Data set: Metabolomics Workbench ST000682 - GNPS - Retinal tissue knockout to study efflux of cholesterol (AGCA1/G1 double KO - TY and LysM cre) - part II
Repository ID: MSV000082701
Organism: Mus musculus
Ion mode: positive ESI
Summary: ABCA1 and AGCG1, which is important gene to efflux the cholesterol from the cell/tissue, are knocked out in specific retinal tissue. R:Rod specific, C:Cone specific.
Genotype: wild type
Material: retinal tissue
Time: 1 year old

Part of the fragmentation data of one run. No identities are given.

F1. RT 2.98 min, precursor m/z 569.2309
165.029 36
183.042 135
229.002 273
263.130 68
379.107 93
397.204 80
411.175 47
413.267 101
435.169 702
449.336 37
478.392 32
531.274 999
545.279 234
545.390 97
569.225 397

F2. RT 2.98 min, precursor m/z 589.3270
59.063 605
183.040 19
229.004 85
263.126 22
379.108 20
397.204 36
413.266 40
435.170 299
478.385 28
531.274 509
545.286 113
545.383 44
569.233 209
569.395 51
569.418 25
589.326 999

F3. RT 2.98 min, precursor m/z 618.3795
88.113 129
229.002 35
435.171 184
531.279 250
545.276 69
569.232 169
569.405 64
589.325 999
618.377 152

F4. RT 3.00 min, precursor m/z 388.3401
57.073 55
101.060 55
129.053 136
133.091 60
147.066 151
161.097 64
221.114 53
241.180 124
247.247 82
259.185 113
294.284 80
296.324 77
301.141 438
341.309 69
342.103 62
353.307 77
359.205 100
359.373 130
371.311 178
383.137 92
383.258 64
383.328 999

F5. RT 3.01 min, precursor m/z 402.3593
174.148 150
259.190 87
269.248 283
281.229 58
283.267 111
301.141 427
341.229 76
347.341 68
359.206 117
359.256 61
367.274 70
367.314 84
371.311 498
371.335 60
383.154 85
383.304 60
383.331 999
385.309 90
388.244 86
388.275 72
388.397 291
402.358 730

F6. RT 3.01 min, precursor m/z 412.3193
89.062 70
107.069 104
174.149 67
241.179 48
259.187 66
269.249 215
275.258 687
301.141 271
311.295 85
359.363 51
365.331 49
371.314 357
377.349 65
383.251 72
383.277 53
383.332 601
385.217 50
385.331 143
388.391 166
395.262 143
395.290 95
402.359 999

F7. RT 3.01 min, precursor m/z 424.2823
133.085 57
175.135 69
233.173 49
239.147 90
265.252 52
269.251 119
275.259 999
301.142 200
311.295 50
341.237 111
359.370 104
367.318 54
371.243 97
371.319 167
377.338 106
383.332 494
388.272 63
395.273 271
395.296 74
402.355 792
412.299 515
412.456 63

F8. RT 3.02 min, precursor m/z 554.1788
177.113 107
223.061 110
275.265 274
283.177 230
301.139 202
371.102 107
383.332 288
402.359 337
412.324 105
419.177 310
420.192 141
424.285 223
424.340 136
468.370 167
468.390 250
468.420 131
493.416 823
510.362 551
510.441 999
519.145 144
536.349 141
537.443 202

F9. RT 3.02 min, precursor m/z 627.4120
219.171 407
275.252 34
383.332 50
419.181 57
493.413 83
510.356 75
510.430 70
510.451 77
553.253 999
554.263 490
554.468 55

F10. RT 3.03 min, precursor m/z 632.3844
219.174 658
275.256 42
419.184 54
493.407 101
510.343 38
510.371 40
510.432 113
553.256 999
553.445 35
554.258 540
554.468 58
627.315 56
627.418 292
627.486 36
627.513 44
632.376 533

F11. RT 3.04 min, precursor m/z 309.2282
149.023 999
179.103 91
235.161 99
235.174 159
261.136 40

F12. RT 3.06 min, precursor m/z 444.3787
59.062 108
149.023 999
167.035 90
279.158 101
327.288 48
328.223 47
345.307 38
391.286 396
429.242 211
429.315 35

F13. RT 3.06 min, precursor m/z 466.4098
89.062 73
133.085 271
149.023 999
167.035 185
239.149 189
279.157 174
279.170 88
327.225 122
327.289 85
328.225 165
346.235 180
362.326 69
384.251 99
391.284 918
429.236 229
429.263 261
429.319 165
429.355 120
444.266 410
444.386 239
449.383 932
466.404 474

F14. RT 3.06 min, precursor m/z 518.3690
133.088 62
149.023 322
159.065 701
239.147 126
265.256 92
279.160 191
327.218 72
328.224 194
381.303 517
384.258 61
391.285 629
429.236 333
429.274 160
429.322 80
441.315 119
444.273 378
444.364 99
444.401 131
449.386 999
466.377 66
466.411 579
518.372 411

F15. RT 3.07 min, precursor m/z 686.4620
149.023 511
159.065 61
161.131 55
167.033 143
205.087 120
279.159 450
381.299 133
391.284 999
429.238 46
449.390 175
466.395 44
466.416 71
518.372 88
573.318 52

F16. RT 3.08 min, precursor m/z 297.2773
121.032 35
122.031 36
149.022 866
150.026 999
151.028 767
205.085 56
206.089 111
207.091 104
280.169 103
281.166 51
297.273 40

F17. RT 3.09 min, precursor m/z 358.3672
150.030 31
297.284 41
309.285 44
327.007 37
327.088 34
327.289 999
335.124 177
341.097 69
341.307 58
358.368 245

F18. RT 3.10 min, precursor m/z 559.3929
59.062 49
165.090 49
191.109 125
211.096 49
253.107 72
271.117 78
367.283 999
523.322 96
523.346 56
523.402 147
540.361 61
540.429 163
540.459 37
559.395 32

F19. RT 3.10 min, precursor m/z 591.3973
59.062 35
191.107 100
253.105 46
271.116 131
367.283 999
411.326 31
515.400 41
523.237 31
523.329 207
523.376 63
523.407 160
540.284 43
540.346 147
540.426 246
559.269 44
559.331 102
559.381 50
559.406 41
559.428 79
559.449 42
574.319 35

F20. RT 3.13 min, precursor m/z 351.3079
99.063 7
277.271 13
301.141 200
312.323 9
317.115 10
329.158 8
329.196 16
329.243 128
329.299 13
333.302 13
351.309 999

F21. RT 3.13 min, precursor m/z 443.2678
301.143 93
327.220 95
329.242 66
341.236 127
351.310 999
359.245 38
383.248 56
443.264 198

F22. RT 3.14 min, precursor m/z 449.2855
59.063 869
301.143 90
327.223 235
329.245 64
341.236 324
345.234 91
351.309 999
359.245 92
367.280 128
383.253 90
443.267 288

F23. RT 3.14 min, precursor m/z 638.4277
59.063 83
449.337 38
602.357 810
618.331 999
638.421 190

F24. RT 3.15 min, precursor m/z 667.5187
309.211 37
323.228 19
327.221 135
341.236 74
345.229 65
359.248 22
383.248 44
602.357 360
607.490 106
618.332 407
638.315 26
638.425 147
667.518 999

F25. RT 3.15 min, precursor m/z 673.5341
327.221 200
329.243 554
341.234 88
345.233 84
359.250 31
367.283 107
383.248 42
389.263 31
602.356 189
607.501 73
618.327 269
638.434 62
667.520 999
673.532 480

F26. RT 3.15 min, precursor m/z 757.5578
413.267 222
667.522 30
719.563 999

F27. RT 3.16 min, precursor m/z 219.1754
53.044 122
54.992 165
69.076 186
91.053 213
98.976 999
116.984 392
119.089 396
121.098 123
133.100 635
135.117 292
147.082 271
159.032 493
177.048 148
203.151 938

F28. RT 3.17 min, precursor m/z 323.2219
56.970 81
59.066 55
137.130 46
145.098 43
155.044 39
159.043 40
161.100 75
161.131 45
177.007 105
177.039 68
177.051 53
177.097 42
203.144 325
211.123 46
211.167 34
219.101 35
219.176 999
236.166 55
253.112 113
253.137 113
253.249 138

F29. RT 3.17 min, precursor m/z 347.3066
219.172 109
303.315 31
321.317 74
323.222 109
323.237 35
329.295 93
338.219 73
338.342 381
341.236 999

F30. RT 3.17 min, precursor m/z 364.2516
57.074 32
85.102 34
219.172 58
253.250 33
255.259 79
323.227 177
327.279 51
329.297 502
338.233 49
338.342 247
341.236 999
347.307 369
356.210 48
359.249 338
364.252 58
